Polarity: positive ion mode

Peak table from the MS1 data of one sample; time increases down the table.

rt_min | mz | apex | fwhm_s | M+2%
6.73 | 267.896 | 1.4e1 | 7 | -
6.73 | 108.513 | 1.2e1 | 13 | -
6.73 | 293.879 | 9.7e0 | 13 | -
6.73 | 177.053 | 3.0e0 | 10 | -
6.75 | 153.962 | 1.5e1 | 6 | -
6.75 | 223.993 | 8.1e0 | 6 | -
6.75 | 211.929 | 5.1e0 | 13 | -
6.78 | 103.970 | 8.1e0 | 8 | -
6.78 | 110.954 | 5.9e0 | 8 | -
6.80 | 181.924 | 1.5e1 | 14 | -
6.84 | 335.823 | 5.1e0 | 11 | -
6.85 | 147.950 | 1.6e1 | 9 | -
6.85 | 267.902 | 1.0e1 | 7 | -
6.85 | 299.082 | 5.1e0 | 7 | -
6.85 | 112.516 | 5.1e0 | 9 | -
6.85 | 379.857 | 4.1e0 | 9 | -
6.87 | 119.958 | 1.6e1 | 9 | -
6.87 | 126.966 | 1.3e1 | 7 | -
6.87 | 156.993 | 1.2e1 | 8 | -
6.87 | 128.034 | 9.1e0 | 6 | -
6.89 | 124.956 | 1.3e1 | 11 | -
6.89 | 103.961 | 9.3e0 | 8 | -
6.90 | 281.055 | 1.4e1 | 9 | -
6.90 | 102.507 | 1.2e1 | 37 | -
6.90 | 223.991 | 6.1e0 | 10 | -
6.90 | 133.932 | 5.1e0 | 8 | -
6.92 | 130.967 | 1.6e1 | 22 | -
6.92 | 124.962 | 1.4e1 | 11 | -
6.92 | 109.513 | 5.1e0 | 6 | -
6.94 | 185.928 | 1.3e1 | 19 | -
6.94 | 149.941 | 1.2e1 | 11 | -
6.94 | 118.965 | 8.1e0 | 6 | -
6.94 | 101.094 | 6.1e0 | 10 | -
6.94 | 282.211 | 4.1e0 | 9 | -
6.96 | 109.967 | 1.7e1 | 15 | -
6.99 | 100.955 | 1.4e1 | 18 | -
7.01 | 112.959 | 1.8e1 | 30 | -
7.01 | 153.957 | 1.3e1 | 6 | -
7.01 | 185.984 | 1.0e1 | 6 | -
7.01 | 245.886 | 8.1e0 | 10 | -
7.02 | 109.971 | 1.5e1 | 11 | -
7.02 | 153.126 | 1.0e1 | 12 | -
7.02 | 102.015 | 6.1e0 | 8 | -
7.04 | 112.014 | 1.3e1 | 6 | -
7.04 | 293.884 | 1.3e1 | 9 | -
7.04 | 110.977 | 1.0e1 | 22 | -
7.04 | 100.430 | 4.1e0 | 6 | -
7.06 | 117.932 | 1.1e1 | 5 | -
7.07 | 211.429 | 9.1e0 | 6 | -
7.09 | 243.885 | 1.7e1 | 24 | -
7.11 | 126.964 | 1.5e1 | 11 | -
7.11 | 181.926 | 1.5e1 | 8 | -
7.11 | 302.860 | 1.4e1 | 28 | -
7.11 | 440.753 | 5.1e0 | 5 | -
7.13 | 159.966 | 1.4e1 | 14 | -
7.13 | 155.968 | 8.1e0 | 15 | -
7.13 | 261.858 | 7.5e0 | 9 | -
7.13 | 252.861 | 6.1e0 | 5 | -
7.14 | 158.004 | 1.8e1 | 39 | -
7.18 | 141.991 | 1.4e1 | 8 | -
7.18 | 294.869 | 5.1e0 | 11 | -
7.19 | 153.959 | 1.9e1 | 9 | -
7.19 | 185.991 | 9.1e0 | 10 | -
7.19 | 305.847 | 6.1e0 | 12 | -
7.21 | 124.957 | 1.3e1 | 5 | -
7.23 | 112.018 | 2.0e1 | 16 | -
7.23 | 183.928 | 1.0e1 | 9 | -
7.23 | 195.991 | 8.1e0 | 12 | -
7.24 | 371.299 | 3.0e0 | 4 | -
7.26 | 241.883 | 1.0e1 | 8 | -
7.26 | 202.422 | 8.1e0 | 19 | -
7.26 | 171.975 | 8.1e0 | 9 | -
7.28 | 119.959 | 1.8e1 | 13 | -
7.28 | 306.880 | 1.1e1 | 9 | -
7.28 | 159.965 | 1.0e1 | 5 | -
7.28 | 110.978 | 9.1e0 | 7 | -
7.28 | 146.958 | 6.1e0 | 6 | -
7.30 | 304.854 | 1.4e1 | 10 | -
7.30 | 109.967 | 1.4e1 | 29 | -
7.30 | 108.515 | 1.2e1 | 20 | -
7.30 | 118.963 | 1.0e1 | 10 | -
7.30 | 185.982 | 9.1e0 | 11 | -
7.30 | 101.069 | 7.9e0 | 5 | -
7.30 | 165.990 | 3.0e0 | 10 | -
7.33 | 245.886 | 9.1e0 | 11 | -
7.33 | 199.188 | 4.1e0 | 6 | -
7.35 | 142.960 | 1.1e1 | 6 | -
7.35 | 109.514 | 6.1e0 | 30 | -
7.36 | 185.926 | 1.9e1 | 19 | -
7.36 | 126.968 | 1.1e1 | 14 | -
7.36 | 882.340 | 6.1e0 | 5 | -
7.38 | 159.968 | 1.6e1 | 8 | -
7.38 | 147.954 | 1.5e1 | 6 | -
7.40 | 281.051 | 9.1e0 | 5 | -
7.40 | 146.063 | 3.0e0 | 8 | -
7.41 | 112.016 | 1.9e1 | 11 | -
7.41 | 302.849 | 1.4e1 | 10 | -
7.41 | 186.920 | 1.2e1 | 7 | -
7.41 | 183.928 | 7.1e0 | 6 | -
7.41 | 112.516 | 7.1e0 | 9 | -
7.45 | 100.960 | 2.0e1 | 18 | -
7.45 | 112.956 | 1.7e1 | 12 | -
7.45 | 124.964 | 1.4e1 | 11 | -
7.45 | 183.924 | 1.2e1 | 7 | -
7.45 | 306.890 | 9.7e0 | 8 | -
7.45 | 144.960 | 5.3e0 | 11 | -
7.45 | 127.970 | 5.1e0 | 7 | -
7.47 | 304.845 | 9.1e0 | 12 | -
7.47 | 100.290 | 3.0e0 | 9 | -
7.48 | 153.961 | 1.6e1 | 16 | -
7.48 | 178.993 | 1.4e1 | 7 | -
7.50 | 155.971 | 6.1e0 | 12 | -
7.52 | 211.434 | 7.1e0 | 8 | -
7.52 | 108.906 | 5.1e0 | 11 | -
7.53 | 102.007 | 7.1e0 | 14 | -
7.53 | 188.980 | 6.1e0 | 9 | -
7.55 | 118.962 | 1.0e1 | 16 | -
7.55 | 272.898 | 7.3e0 | 6 | -
7.57 | 223.988 | 1.0e1 | 10 | -
7.57 | 299.869 | 6.1e0 | 11 | -
7.57 | 292.885 | 4.1e0 | 12 | -
7.58 | 126.969 | 1.2e1 | 19 | -
7.58 | 158.001 | 1.1e1 | 16 | -
7.58 | 100.401 | 6.1e0 | 12 | -
7.58 | 106.907 | 4.1e0 | 8 | -
7.58 | 100.823 | 3.0e0 | 10 | -
7.62 | 109.514 | 5.1e0 | 7 | -
7.62 | 105.962 | 4.1e0 | 7 | -
7.64 | 109.971 | 1.5e1 | 12 | -
7.64 | 116.972 | 1.2e1 | 4 | -
7.67 | 100.961 | 1.6e1 | 12 | -
7.67 | 110.975 | 1.0e1 | 8 | -
7.67 | 183.925 | 1.0e1 | 8 | -
7.67 | 161.970 | 9.9e0 | 9 | -
7.67 | 333.811 | 3.0e0 | 9 | -
7.69 | 391.278 | 1.4e1 | 9 | -
7.69 | 223.995 | 8.1e0 | 9 | -
7.69 | 188.984 | 6.1e0 | 12 | -
7.69 | 286.851 | 4.6e0 | 12 | -
7.72 | 287.841 | 5.1e0 | 9 | -
7.74 | 108.516 | 9.1e0 | 17 | -
7.74 | 149.937 | 9.1e0 | 7 | -
7.74 | 102.966 | 6.0e0 | 7 | -
7.74 | 204.964 | 5.1e0 | 7 | -
7.75 | 124.959 | 1.4e1 | 10 | -
7.75 | 128.033 | 1.0e1 | 11 | -
7.75 | 103.965 | 9.0e0 | 9 | -
7.75 | 244.880 | 8.1e0 | 5 | -
7.75 | 113.015 | 5.1e0 | 8 | -
7.77 | 185.990 | 1.2e1 | 7 | -
7.77 | 268.895 | 8.1e0 | 6 | -
7.77 | 551.677 | 5.1e0 | 8 | -
7.79 | 114.964 | 1.7e1 | 9 | -
7.79 | 303.878 | 1.0e1 | 8 | -
7.79 | 149.955 | 6.8e0 | 8 | -
7.81 | 153.129 | 9.1e0 | 12 | -
7.81 | 179.070 | 6.1e0 | 8 | -
7.82 | 243.880 | 2.0e1 | 9 | -
7.82 | 108.963 | 1.6e1 | 26 | -
7.82 | 185.923 | 1.4e1 | 12 | -
7.82 | 255.857 | 5.3e0 | 6 | -
7.82 | 109.515 | 4.1e0 | 4 | -
7.87 | 181.930 | 1.5e1 | 12 | -
7.87 | 183.923 | 1.2e1 | 15 | -
7.89 | 243.887 | 1.8e1 | 10 | -
7.89 | 179.991 | 6.1e0 | 10 | -
7.91 | 184.928 | 1.6e1 | 16 | -
7.92 | 119.957 | 1.4e1 | 9 | -
7.94 | 153.959 | 1.8e1 | 15 | -
7.94 | 245.886 | 7.1e0 | 8 | -
7.96 | 297.089 | 1.7e1 | 11 | -
7.96 | 185.986 | 1.1e1 | 13 | -
7.99 | 144.980 | 8.0e0 | 7 | -
8.01 | 112.961 | 1.9e1 | 11 | -
8.01 | 410.987 | 1.2e1 | 5 | -
8.03 | 521.107 | 1.4e1 | 7 | -
8.03 | 116.963 | 1.1e1 | 5 | -
8.03 | 304.858 | 9.1e0 | 8 | -
8.03 | 161.971 | 9.1e0 | 13 | -
8.04 | 267.901 | 1.2e1 | 8 | -
8.06 | 252.865 | 1.0e1 | 11 | -
8.08 | 189.930 | 1.5e1 | 7 | -
8.08 | 113.014 | 4.1e0 | 13 | -
8.09 | 108.516 | 1.1e1 | 21 | -
8.09 | 518.100 | 9.1e0 | 8 | -
8.09 | 211.933 | 6.2e0 | 13 | -
8.09 | 102.971 | 5.1e0 | 5 | -
8.11 | 153.962 | 1.7e1 | 7 | -
8.11 | 181.929 | 1.5e1 | 17 | -
8.11 | 118.962 | 1.3e1 | 10 | -
8.11 | 179.994 | 7.1e0 | 15 | -
8.13 | 241.883 | 1.2e1 | 9 | -
8.13 | 313.906 | 1.1e1 | 12 | -
8.15 | 112.957 | 1.8e1 | 21 | -
8.15 | 185.988 | 1.4e1 | 14 | -
8.15 | 119.961 | 1.4e1 | 12 | -
8.18 | 126.969 | 1.3e1 | 12 | -
8.18 | 300.855 | 8.1e0 | 12 | -
8.18 | 111.516 | 7.1e0 | 7 | -
8.20 | 223.988 | 1.2e1 | 8 | -
8.20 | 109.511 | 6.1e0 | 16 | -
8.21 | 109.969 | 1.7e1 | 6 | -
8.21 | 118.965 | 1.0e1 | 13 | -
8.21 | 102.012 | 8.3e0 | 9 | -
8.23 | 100.957 | 1.9e1 | 9 | -
8.23 | 178.990 | 1.6e1 | 10 | -
8.23 | 102.508 | 1.3e1 | 47 | -
8.23 | 158.004 | 1.2e1 | 10 | -
8.25 | 291.893 | 9.1e0 | 3 | -
8.25 | 285.858 | 4.1e0 | 6 | -
8.26 | 229.194 | 9.1e0 | 14 | -
8.26 | 263.901 | 5.6e0 | 13 | -
8.28 | 153.956 | 1.4e1 | 7 | -
8.28 | 195.995 | 7.1e0 | 6 | -
8.30 | 119.959 | 1.7e1 | 6 | -
8.30 | 133.932 | 4.1e0 | 12 | -
8.32 | 112.959 | 1.7e1 | 8 | -
8.33 | 142.993 | 1.9e1 | 8 | -
8.33 | 181.923 | 1.6e1 | 8 | -
8.33 | 185.983 | 1.0e1 | 16 | -
8.33 | 153.129 | 9.1e0 | 15 | -
8.33 | 128.032 | 8.1e0 | 6 | -
8.33 | 308.894 | 5.1e0 | 6 | -
8.35 | 185.927 | 1.9e1 | 42 | -
8.35 | 313.903 | 1.4e1 | 12 | -
8.35 | 159.964 | 1.2e1 | 14 | -
8.35 | 260.887 | 9.1e0 | 8 | -
8.35 | 101.067 | 8.1e0 | 11 | -
8.35 | 945.343 | 6.1e0 | 7 | -
8.38 | 108.519 | 1.0e1 | 17 | -
8.38 | 244.894 | 6.1e0 | 9 | -
8.40 | 158.002 | 1.3e1 | 26 | -
8.40 | 106.908 | 6.1e0 | 12 | -
8.42 | 102.505 | 1.7e1 | 11 | -
8.42 | 407.774 | 4.1e0 | 11 | -
8.43 | 306.892 | 1.5e1 | 9 | -
8.43 | 412.766 | 6.6e0 | 11 | -
8.45 | 304.860 | 1.1e1 | 7 | -
8.45 | 183.924 | 9.1e0 | 9 | -
8.47 | 114.973 | 2.1e1 | 9 | -
8.47 | 100.957 | 1.5e1 | 7 | -
8.50 | 128.953 | 2.0e1 | 22 | -
8.50 | 126.969 | 1.6e1 | 3 | -
8.50 | 121.959 | 6.1e0 | 9 | -
8.50 | 100.333 | 5.1e0 | 8 | -
8.52 | 109.971 | 1.1e1 | 20 | -
8.52 | 102.006 | 6.0e0 | 13 | -
8.52 | 102.960 | 5.1e0 | 8 | -
8.54 | 124.962 | 1.5e1 | 36 | -
8.54 | 181.928 | 1.4e1 | 8 | -
8.55 | 102.508 | 1.2e1 | 8 | -
8.55 | 118.962 | 7.1e0 | 10 | -
8.55 | 108.905 | 5.1e0 | 20 | -
8.57 | 186.079 | 1.2e1 | 10 | -
8.59 | 102.097 | 5.1e0 | 4 | -
8.60 | 306.888 | 1.5e1 | 8 | -
8.62 | 245.883 | 1.1e1 | 13 | -
8.62 | 155.969 | 1.0e1 | 6 | -
8.62 | 522.226 | 9.1e0 | 8 | -
8.62 | 109.514 | 5.1e0 | 14 | -
8.64 | 250.864 | 1.7e1 | 4 | -
8.64 | 161.968 | 9.9e0 | 26 | -
8.66 | 112.955 | 1.8e1 | 22 | -
8.66 | 144.963 | 1.0e1 | 9 | -
8.66 | 151.977 | 6.1e0 | 14 | -
8.67 | 448.775 | 4.1e0 | 5 | -
8.67 | 287.852 | 3.0e0 | 7 | -
8.69 | 111.968 | 7.1e0 | 9 | -
8.69 | 179.066 | 7.1e0 | 12 | -
8.69 | 255.853 | 3.1e0 | 11 | -
8.71 | 272.869 | 3.9e0 | 7 | -
8.71 | 114.071 | 3.0e0 | 5 | -
8.72 | 119.962 | 1.4e1 | 7 | -
8.72 | 258.894 | 1.0e1 | 8 | -
8.74 | 124.960 | 1.8e1 | 8 | -
8.74 | 102.506 | 1.1e1 | 6 | -
8.76 | 165.982 | 7.1e0 | 10 | -
8.76 | 100.474 | 7.0e0 | 9 | -
8.77 | 108.514 | 1.8e1 | 9 | -
8.77 | 181.926 | 1.3e1 | 11 | -
8.77 | 185.988 | 1.2e1 | 16 | -
8.79 | 159.967 | 9.1e0 | 15 | -
8.81 | 158.003 | 1.6e1 | 8 | -
8.83 | 189.925 | 1.0e1 | 10 | -
8.83 | 170.103 | 5.1e0 | 10 | -
8.84 | 159.971 | 1.2e1 | 9 | -
8.86 | 195.989 | 5.1e0 | 11 | -
8.88 | 149.934 | 1.2e1 | 24 | -
8.89 | 103.963 | 1.2e1 | 6 | -
8.89 | 195.995 | 5.1e0 | 9 | -
8.89 | 106.907 | 4.1e0 | 7 | -
8.91 | 126.965 | 1.1e1 | 7 | -
8.91 | 111.971 | 9.1e0 | 7 | -
8.93 | 184.930 | 1.4e1 | 11 | -
8.93 | 149.939 | 1.4e1 | 10 | -
8.93 | 297.091 | 1.0e1 | 9 | -
8.93 | 441.784 | 6.1e0 | 5 | -
8.93 | 211.430 | 6.1e0 | 11 | -
8.94 | 100.963 | 1.3e1 | 8 | -
8.94 | 116.971 | 1.3e1 | 11 | -
8.94 | 118.962 | 1.2e1 | 7 | -
8.94 | 185.984 | 1.1e1 | 9 | -
8.94 | 102.008 | 9.8e0 | 5 | -
8.96 | 181.926 | 1.7e1 | 9 | -
8.98 | 101.068 | 1.4e1 | 9 | -
8.98 | 109.970 | 1.1e1 | 13 | -
8.98 | 153.128 | 1.1e1 | 13 | -
8.98 | 144.967 | 5.1e0 | 5 | -
9.00 | 172.980 | 1.8e1 | 13 | -
9.00 | 142.996 | 1.7e1 | 7 | -
9.00 | 102.505 | 1.3e1 | 7 | -
9.00 | 554.248 | 9.1e0 | 6 | -
9.01 | 492.104 | 1.5e1 | 8 | -
9.01 | 223.989 | 1.0e1 | 8 | -
9.01 | 149.022 | 9.7e0 | 18 | -
9.01 | 293.884 | 7.5e0 | 15 | -
9.03 | 591.028 | 1.4e1 | 13 | -
9.03 | 241.881 | 1.3e1 | 5 | -
9.03 | 268.122 | 9.1e0 | 11 | -
9.05 | 124.961 | 1.2e1 | 8 | -
9.08 | 433.240 | 1.8e1 | 8 | -
9.08 | 109.968 | 1.4e1 | 32 | -
9.08 | 386.188 | 1.1e1 | 10 | -
9.08 | 185.990 | 1.0e1 | 7 | -
9.10 | 476.266 | 1.4e1 | 12 | -
9.10 | 356.608 | 4.1e0 | 8 | -
9.11 | 223.050 | 2.1e1 | 16 | -
9.11 | 515.058 | 1.8e1 | 6 | -
9.11 | 591.015 | 1.2e1 | 9 | -
9.11 | 356.097 | 8.1e0 | 5 | -
9.11 | 101.144 | 4.3e0 | 9 | -
9.13 | 178.993 | 2.0e1 | 36 | -
9.13 | 102.091 | 1.2e1 | 19 | -
9.13 | 295.081 | 9.1e0 | 8 | -
9.13 | 875.282 | 8.1e0 | 10 | -
9.13 | 263.084 | 7.9e0 | 10 | -
9.13 | 393.185 | 6.1e0 | 9 | -
9.15 | 513.064 | 1.0e1 | 6 | -
9.15 | 295.885 | 9.1e0 | 10 | -
9.15 | 321.048 | 9.1e0 | 5 | -
9.15 | 103.964 | 9.0e0 | 8 | -
9.15 | 161.975 | 5.8e0 | 11 | -
9.17 | 112.959 | 2.0e1 | 17 | -
9.17 | 202.985 | 1.8e1 | 7 | -
9.17 | 142.965 | 1.7e1 | 9 | -
9.17 | 106.073 | 8.1e0 | 15 | -
9.18 | 139.962 | 9.1e0 | 5 | -
9.18 | 131.973 | 6.1e0 | 9 | -
9.20 | 313.910 | 8.1e0 | 7 | -
9.22 | 161.969 | 9.1e0 | 8 | -
9.23 | 113.016 | 7.1e0 | 10 | -
9.23 | 211.429 | 6.1e0 | 8 | -
9.23 | 100.058 | 3.0e0 | 6 | -
9.25 | 109.515 | 5.1e0 | 6 | -
9.27 | 250.868 | 1.0e1 | 7 | -
9.27 | 116.969 | 9.0e0 | 12 | -
9.27 | 260.891 | 8.1e0 | 7 | -
9.27 | 171.154 | 6.1e0 | 7 | -
9.28 | 185.987 | 1.2e1 | 6 | -
9.28 | 174.957 | 5.1e0 | 11 | -
9.30 | 245.878 | 1.5e1 | 18 | -
9.30 | 100.961 | 1.5e1 | 16 | -
9.30 | 242.283 | 4.1e0 | 9 | -
9.32 | 158.003 | 1.1e1 | 13 | -
9.32 | 187.978 | 7.9e0 | 7 | -
9.32 | 100.076 | 5.1e0 | 7 | -
9.34 | 108.516 | 1.7e1 | 14 | -
9.34 | 130.968 | 1.3e1 | 9 | -
9.34 | 306.880 | 8.1e0 | 5 | -
9.34 | 100.361 | 4.1e0 | 9 | -
9.37 | 126.967 | 9.9e0 | 11 | -
9.39 | 144.963 | 8.1e0 | 7 | -
9.39 | 171.150 | 6.1e0 | 22 | -
9.40 | 418.215 | 1.5e1 | 13 | -
9.40 | 153.959 | 1.3e1 | 11 | -
9.40 | 111.972 | 9.1e0 | 11 | -
9.42 | 187.981 | 5.1e0 | 9 | -
9.42 | 350.250 | 5.1e0 | 10 | -
9.44 | 178.988 | 1.3e1 | 19 | -
9.44 | 179.068 | 6.1e0 | 24 | -
9.45 | 297.085 | 1.3e1 | 30 | -
9.45 | 116.962 | 1.2e1 | 9 | -
9.45 | 119.961 | 1.2e1 | 8 | -
9.45 | 223.988 | 7.3e0 | 16 | -
9.45 | 146.959 | 7.1e0 | 8 | -
9.47 | 187.926 | 1.9e1 | 13 | -
9.47 | 110.980 | 1.0e1 | 11 | -
9.49 | 448.760 | 3.0e0 | 5 | -
9.51 | 244.885 | 9.1e0 | 14 | -
9.51 | 302.881 | 6.8e0 | 7 | -
9.52 | 149.933 | 1.1e1 | 8 | -
9.52 | 257.858 | 8.1e0 | 10 | -
9.52 | 100.869 | 5.1e0 | 5 | -
9.52 | 110.951 | 3.0e0 | 7 | -
9.54 | 109.972 | 1.3e1 | 21 | -
9.56 | 118.962 | 1.0e1 | 20 | -
9.56 | 128.033 | 8.1e0 | 14 | -
9.56 | 177.055 | 4.1e0 | 11 | -
9.56 | 213.885 | 3.0e0 | 13 | -
9.57 | 293.887 | 1.4e1 | 9 | -
